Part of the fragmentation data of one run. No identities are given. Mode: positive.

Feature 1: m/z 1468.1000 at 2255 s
peaks <- data.frame(mz = c(703.623, 704.575, 732.594, 733.581, 734.587, 735.585, 736.607, 747.601, 748.648, 749.667, 760.631, 761.671, 764.592, 765.576, 917.697, 918.758, 947.720, 948.684, 1409.092),
  abundance = c(12, 10, 27, 72, 100, 79, 29, 11, 11, 12, 6, 5, 13, 13, 5, 4, 10, 15, 9))

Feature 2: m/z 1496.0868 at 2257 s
peaks <- data.frame(mz = c(732.566, 746.599, 764.574, 778.602, 790.615, 915.697, 947.695, 1437.159),
  abundance = c(81, 13, 100, 12, 5, 7, 4, 5))

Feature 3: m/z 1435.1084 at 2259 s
peaks <- data.frame(mz = c(703.600, 732.575, 746.575, 915.637, 916.292),
  abundance = c(59, 75, 8, 100, 4))

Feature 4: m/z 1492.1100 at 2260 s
peaks <- data.frame(mz = c(732.575, 733.588, 734.587, 746.620, 747.589, 748.621, 758.604, 759.620, 760.604, 772.619, 773.640, 774.609, 916.710, 942.669, 943.718, 1433.128),
  abundance = c(59, 88, 48, 9, 13, 7, 54, 100, 69, 7, 12, 9, 5, 4, 5, 11))

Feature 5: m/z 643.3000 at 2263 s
peaks <- data.frame(mz = c(267.237, 268.226, 269.246, 339.979, 341.987, 626.187),
  abundance = c(34, 10, 11, 5, 9, 100))

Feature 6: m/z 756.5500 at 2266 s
peaks <- data.frame(mz = c(183.987, 572.486, 573.460, 695.514, 696.504, 697.480),
  abundance = c(100, 12, 11, 7, 80, 78))

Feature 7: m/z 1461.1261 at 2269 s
peaks <- data.frame(mz = c(703.630, 729.638, 732.577, 758.615, 772.644, 915.663, 941.658),
  abundance = c(57, 14, 18, 82, 8, 20, 100))

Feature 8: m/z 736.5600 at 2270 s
peaks <- data.frame(mz = c(184.016, 184.998, 186.007, 187.070, 595.522),
  abundance = c(100, 53, 53, 14, 7))

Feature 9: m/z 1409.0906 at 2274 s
peaks <- data.frame(mz = c(678.562, 692.607, 703.602, 704.600, 706.661, 707.579, 718.735, 720.590, 721.625, 732.601, 746.672, 889.630, 890.637, 915.643, 1351.079),
  abundance = c(63, 6, 45, 49, 52, 53, 5, 7, 7, 60, 10, 70, 100, 9, 8))

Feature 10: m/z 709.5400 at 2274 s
peaks <- data.frame(mz = c(184.012, 185.008, 186.018, 186.992),
  abundance = c(100, 46, 34, 4))

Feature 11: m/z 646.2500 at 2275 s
peaks <- data.frame(mz = c(267.224, 269.324, 281.235, 283.269, 287.315, 307.241, 308.215, 309.263, 311.235, 336.312, 339.366, 342.175, 343.136, 344.058, 362.376, 364.263, 437.427, 503.584, 511.430, 534.424, 571.603, 573.201, 576.379, 585.674, 589.387, 590.478, 599.528, 603.357, 610.846, 611.631, 627.601, 628.471, 629.323, 630.181, 637.044, 638.024),
  abundance = c(14, 16, 43, 5, 4, 5, 7, 11, 11, 25, 6, 10, 6, 6, 5, 30, 7, 6, 10, 4, 5, 5, 4, 4, 21, 19, 4, 4, 11, 7, 35, 89, 100, 4, 36, 5))

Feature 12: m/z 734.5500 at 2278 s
peaks <- data.frame(mz = c(184.030, 185.022, 186.034),
  abundance = c(100, 30, 13))

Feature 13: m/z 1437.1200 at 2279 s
peaks <- data.frame(mz = c(679.627, 703.566, 704.592, 705.661, 732.617, 733.566, 734.608, 746.781, 747.642, 748.663, 758.722, 836.866, 915.688, 916.653, 917.681),
  abundance = c(9, 54, 68, 44, 55, 89, 54, 10, 11, 5, 4, 5, 37, 100, 92))

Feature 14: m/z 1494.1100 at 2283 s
peaks <- data.frame(mz = c(732.556, 733.552, 734.572, 735.593, 736.650, 746.591, 747.676, 748.597, 749.660, 758.622, 759.604, 760.599, 761.631, 762.594, 773.636, 774.630, 775.608, 776.664, 790.620, 917.676, 918.722, 943.744, 944.726, 945.755, 1435.200),
  abundance = c(42, 76, 100, 62, 22, 5, 12, 18, 12, 21, 74, 100, 98, 47, 9, 15, 11, 6, 4, 4, 5, 6, 7, 4, 20))

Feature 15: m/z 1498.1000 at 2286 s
peaks <- data.frame(mz = c(716.584, 732.578, 733.566, 734.612, 740.657, 746.678, 758.614, 764.602, 765.584, 766.602, 780.704, 782.685, 792.680, 915.675, 1439.103),
  abundance = c(7, 56, 20, 12, 6, 11, 4, 14, 31, 100, 10, 6, 7, 6, 7))

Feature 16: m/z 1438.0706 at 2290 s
peaks <- data.frame(mz = c(706.558, 707.561, 720.566, 721.620, 732.584, 733.583, 734.284, 746.580, 747.576, 890.720, 915.749, 916.620, 1380.158),
  abundance = c(93, 88, 13, 11, 100, 98, 5, 10, 15, 6, 6, 5, 10))

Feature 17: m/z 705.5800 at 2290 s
peaks <- data.frame(mz = c(184.040, 185.025, 186.116, 687.658),
  abundance = c(100, 32, 9, 16))

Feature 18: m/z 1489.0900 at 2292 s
peaks <- data.frame(mz = c(706.569, 707.555, 720.592, 721.586, 732.590, 733.616, 756.638, 757.604, 782.604, 783.601, 796.638, 797.650, 889.720, 890.671, 965.632, 966.661, 1430.175),
  abundance = c(69, 68, 6, 13, 6, 6, 9, 8, 85, 100, 10, 13, 4, 4, 6, 9, 8))

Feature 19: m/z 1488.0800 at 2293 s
peaks <- data.frame(mz = c(705.847, 706.592, 720.568, 732.563, 756.582, 758.591, 782.630, 783.595, 796.619, 889.660, 965.727, 1429.191),
  abundance = c(5, 77, 14, 8, 8, 5, 100, 4, 16, 4, 5, 7))

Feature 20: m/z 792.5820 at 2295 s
peaks <- data.frame(mz = c(184.023, 607.580, 651.568),
  abundance = c(100, 14, 21))

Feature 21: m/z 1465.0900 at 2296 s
peaks <- data.frame(mz = c(732.563, 733.570, 746.577, 747.585, 915.631, 916.661, 1406.070),
  abundance = c(100, 91, 14, 16, 4, 5, 4))

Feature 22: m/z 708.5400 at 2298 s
peaks <- data.frame(mz = c(184.014, 185.034, 186.035),
  abundance = c(100, 33, 13))

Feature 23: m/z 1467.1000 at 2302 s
peaks <- data.frame(mz = c(732.577, 733.571, 734.575, 735.579, 746.550, 747.601, 748.699, 749.671, 760.678, 917.723, 1408.143),
  abundance = c(39, 94, 100, 49, 6, 13, 13, 5, 6, 6, 10))

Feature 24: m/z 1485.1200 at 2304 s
peaks <- data.frame(mz = c(703.574, 782.570, 783.532, 796.604, 965.656),
  abundance = c(54, 89, 6, 9, 100))

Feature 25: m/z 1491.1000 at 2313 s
peaks <- data.frame(mz = c(732.570, 733.572, 746.547, 747.563, 758.600, 759.583, 772.632, 773.674, 915.650, 916.694, 942.740, 1432.036),
  abundance = c(84, 84, 11, 12, 89, 100, 14, 13, 6, 5, 6, 10))

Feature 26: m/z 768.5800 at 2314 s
peaks <- data.frame(mz = c(183.998, 184.998, 186.001, 627.542),
  abundance = c(100, 24, 9, 17))

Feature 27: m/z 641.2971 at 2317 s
peaks <- data.frame(mz = c(267.218, 339.978, 624.216),
  abundance = c(57, 19, 100))

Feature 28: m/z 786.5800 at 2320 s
peaks <- data.frame(mz = c(184.000, 184.999, 186.012, 645.491, 743.478),
  abundance = c(100, 27, 13, 18, 19))

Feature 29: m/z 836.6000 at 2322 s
peaks <- data.frame(mz = c(184.018, 185.012, 185.992, 651.565, 818.704),
  abundance = c(98, 22, 5, 100, 5))

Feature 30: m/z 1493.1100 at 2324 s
peaks <- data.frame(mz = c(732.602, 733.611, 734.611, 735.588, 746.604, 747.650, 748.608, 749.604, 758.612, 759.621, 760.613, 761.610, 772.657, 773.647, 774.702, 775.642, 916.696, 917.677, 942.680, 943.807, 944.665, 1434.126),
  abundance = c(42, 92, 87, 34, 5, 11, 12, 7, 41, 100, 97, 48, 4, 14, 16, 8, 4, 5, 5, 6, 6, 12))

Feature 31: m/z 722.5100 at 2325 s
peaks <- data.frame(mz = c(184.015, 359.225, 361.237, 362.230, 364.240, 598.506, 704.520),
  abundance = c(9, 31, 6, 18, 100, 5, 19))

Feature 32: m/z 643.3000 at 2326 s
peaks <- data.frame(mz = c(267.238, 268.181, 269.332, 340.010, 342.013, 626.170),
  abundance = c(30, 12, 12, 4, 13, 100))

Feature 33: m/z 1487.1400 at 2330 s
peaks <- data.frame(mz = c(703.652, 704.637, 705.624, 782.620, 783.643, 784.638, 796.722, 965.677, 966.680, 967.673),
  abundance = c(7, 5, 61, 100, 9, 8, 10, 96, 5, 11))

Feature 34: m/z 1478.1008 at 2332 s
peaks <- data.frame(mz = c(720.578, 732.579, 734.605, 746.629, 758.590, 760.507, 772.594, 941.687, 1419.180),
  abundance = c(82, 11, 13, 12, 100, 5, 13, 6, 6))

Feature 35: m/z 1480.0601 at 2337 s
peaks <- data.frame(mz = c(703.583, 705.724, 720.640, 721.551, 722.554, 723.701, 732.622, 733.729, 734.641, 736.018, 736.773, 737.525, 747.707, 748.681, 749.696, 758.621, 759.587, 760.670, 761.586, 762.490, 773.571, 774.668, 775.650, 776.866, 882.732, 904.684, 905.810, 906.749, 942.847, 1421.081, 1422.029),
  abundance = c(5, 5, 31, 72, 76, 30, 9, 6, 12, 15, 8, 5, 16, 13, 5, 18, 76, 100, 31, 10, 6, 9, 9, 4, 7, 13, 12, 11, 6, 6, 8))

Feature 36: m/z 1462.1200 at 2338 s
peaks <- data.frame(mz = c(703.619, 704.592, 718.620, 730.680, 732.643, 757.738, 758.607, 759.618, 772.573, 773.594, 887.756, 941.697, 942.668, 1403.135),
  abundance = c(44, 95, 7, 8, 8, 4, 100, 69, 15, 8, 5, 74, 98, 4))

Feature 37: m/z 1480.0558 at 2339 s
peaks <- data.frame(mz = c(720.675, 721.571, 722.713, 732.686, 733.694, 734.655, 735.714, 736.636, 746.650, 747.709, 748.737, 758.602, 759.586, 760.675, 772.654, 773.603, 774.608, 904.657, 942.765, 1421.237),
  abundance = c(44, 76, 47, 9, 14, 11, 13, 6, 5, 11, 6, 53, 100, 62, 10, 15, 8, 5, 9, 9))

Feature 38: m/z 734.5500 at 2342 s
peaks <- data.frame(mz = c(184.012, 185.017, 186.016, 350.223),
  abundance = c(100, 29, 13, 7))

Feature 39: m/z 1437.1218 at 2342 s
peaks <- data.frame(mz = c(705.633, 719.651, 732.582, 746.638, 915.658),
  abundance = c(72, 4, 99, 9, 100))

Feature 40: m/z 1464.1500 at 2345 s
peaks <- data.frame(mz = c(705.602, 706.594, 720.589, 732.569, 746.577, 758.597, 759.594, 772.628, 773.647, 941.646, 942.671),
  abundance = c(48, 65, 6, 42, 6, 100, 78, 8, 6, 61, 77))

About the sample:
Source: Homo sapiens
Instrument: LTQ Orbitrap Velos
Study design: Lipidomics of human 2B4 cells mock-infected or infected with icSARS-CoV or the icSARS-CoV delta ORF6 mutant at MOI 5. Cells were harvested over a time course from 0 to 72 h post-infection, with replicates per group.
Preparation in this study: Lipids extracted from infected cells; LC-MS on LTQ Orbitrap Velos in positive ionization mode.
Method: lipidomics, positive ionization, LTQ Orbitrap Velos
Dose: MOI 5
Strain: 2B4
Treatment: mock infection
Material: cells
Time: 0 h post-infection
Title: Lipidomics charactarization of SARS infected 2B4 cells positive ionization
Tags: proteomics
